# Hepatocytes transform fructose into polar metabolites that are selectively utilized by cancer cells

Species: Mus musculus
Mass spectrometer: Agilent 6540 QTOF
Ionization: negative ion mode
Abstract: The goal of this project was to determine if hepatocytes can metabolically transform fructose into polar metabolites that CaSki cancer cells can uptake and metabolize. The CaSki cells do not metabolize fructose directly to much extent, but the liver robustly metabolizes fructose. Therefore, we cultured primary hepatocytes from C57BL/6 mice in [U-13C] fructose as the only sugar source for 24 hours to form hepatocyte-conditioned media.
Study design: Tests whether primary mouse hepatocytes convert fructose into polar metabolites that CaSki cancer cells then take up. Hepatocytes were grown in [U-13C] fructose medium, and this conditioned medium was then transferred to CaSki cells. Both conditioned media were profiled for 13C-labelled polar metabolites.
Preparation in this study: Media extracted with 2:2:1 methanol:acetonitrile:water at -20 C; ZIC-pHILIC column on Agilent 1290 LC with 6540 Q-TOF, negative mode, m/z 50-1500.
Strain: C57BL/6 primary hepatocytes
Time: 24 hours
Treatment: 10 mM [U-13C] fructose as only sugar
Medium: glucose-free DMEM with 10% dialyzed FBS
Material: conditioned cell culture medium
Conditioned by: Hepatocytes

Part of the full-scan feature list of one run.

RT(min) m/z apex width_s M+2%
1.53 168.965 1.8e3 35 -
1.53 206.951 1.7e3 33 -
1.53 146.981 1.4e3 38 -
1.53 335.905 1.2e3 10 -
1.53 424.989 1.2e3 5 -
1.53 401.876 1.1e3 17 -
1.53 185.973 8.5e2 33 -
1.53 312.026 6.6e2 8 -
1.55 57.058 1.9e3 67 -
1.55 137.037 1.1e3 9 -
1.55 1014.679 1.0e3 4 -
1.55 364.880 9.1e2 16 -
1.55 218.922 8.2e2 13 -
1.56 381.009 1.1e3 15 -
1.56 379.007 1.1e3 11 -
1.56 218.925 1.1e3 9 -
1.56 1116.653 9.5e2 14 -
1.56 355.875 8.4e2 7 -
1.56 738.766 8.3e2 8 -
1.56 791.742 7.3e2 30 -
1.56 134.977 6.2e2 14 -
1.58 168.968 1.7e3 29 -
1.58 250.034 1.1e3 27 -
1.58 379.012 1.0e3 14 -
1.58 685.776 9.5e2 34 -
1.58 280.927 7.5e2 4 -
1.58 746.743 6.6e2 5 -
1.60 280.984 7.4e2 12 -
1.60 272.022 7.4e2 7 -
1.60 117.957 6.6e2 17 -
1.61 95.981 1.2e3 54 -
1.61 417.078 6.7e2 6 -
1.61 272.017 6.5e2 11 -
1.61 435.810 6.4e2 6 -
1.63 328.910 1.6e3 31 -
1.63 105.938 1.5e3 65 -
1.63 143.035 1.1e3 12 -
1.63 375.871 8.0e2 15 -
1.63 430.854 7.6e2 13 -
1.63 309.112 7.3e2 11 -
1.63 178.845 7.1e2 9 -
1.63 312.015 6.5e2 9 -
1.65 105.940 1.6e3 15 -
1.65 665.782 1.1e3 35 -
1.65 288.898 1.0e3 33 -
1.65 419.837 9.6e2 28 -
1.65 415.030 9.1e2 15 -
1.65 135.948 8.3e2 13 -
1.65 958.665 5.7e2 12 -
1.66 238.978 8.0e2 14 -
1.66 905.696 6.9e2 29 -
1.66 852.704 6.8e2 6 -
1.68 348.874 1.9e3 28 -
1.68 194.871 1.0e3 30 -
1.68 738.757 8.2e2 13 -
1.68 908.719 8.0e2 11 -
1.68 90.022 8.0e2 9 -
1.68 72.969 6.6e2 10 -
1.68 118.006 6.1e2 10 -
1.70 214.836 1.2e3 33 -
1.70 844.723 8.5e2 12 -
1.71 124.002 1.2e3 13 -
1.71 196.870 9.0e2 20 -
1.71 461.904 8.7e2 8 -
1.71 726.760 8.1e2 11 -
1.71 437.802 8.0e2 30 -
1.71 58.030 6.6e2 30 -
1.73 134.865 7.2e2 5 -
1.75 98.956 8.0e2 7 -
1.76 107.935 8.7e2 26 -
1.76 295.913 7.7e2 14 -
1.76 832.716 6.2e2 20 -
1.78 651.807 7.5e2 22 -
1.80 118.959 1.0e3 44 -
1.80 628.784 8.2e2 7 -
1.81 771.743 8.9e2 35 -
1.81 561.873 6.9e2 9 -
1.81 673.777 6.3e2 10 -
1.83 149.004 1.9e3 45 -
1.83 461.897 1.0e3 21 -
1.83 938.688 6.5e2 13 -
1.83 132.869 5.7e2 19 -
1.83 176.981 5.6e2 15 -
1.85 180.979 1.4e3 11 -
1.85 246.006 8.7e2 12 -
1.85 958.684 7.5e2 6 -
1.85 620.791 7.4e2 10 -
1.85 908.701 7.0e2 10 -
1.85 240.930 5.7e2 9 -
1.86 158.992 1.5e3 24 -
1.86 852.717 9.7e2 24 -
1.86 132.989 6.6e2 8 -
1.86 944.947 5.9e2 10 -
1.88 202.053 1.0e3 16 -
1.88 178.844 9.1e2 15 -
1.88 311.168 8.9e2 7 -
1.88 594.971 6.0e2 18 -
1.91 799.731 7.7e2 34 -
1.91 958.669 5.8e2 7 -
1.93 150.099 1.1e3 14 -
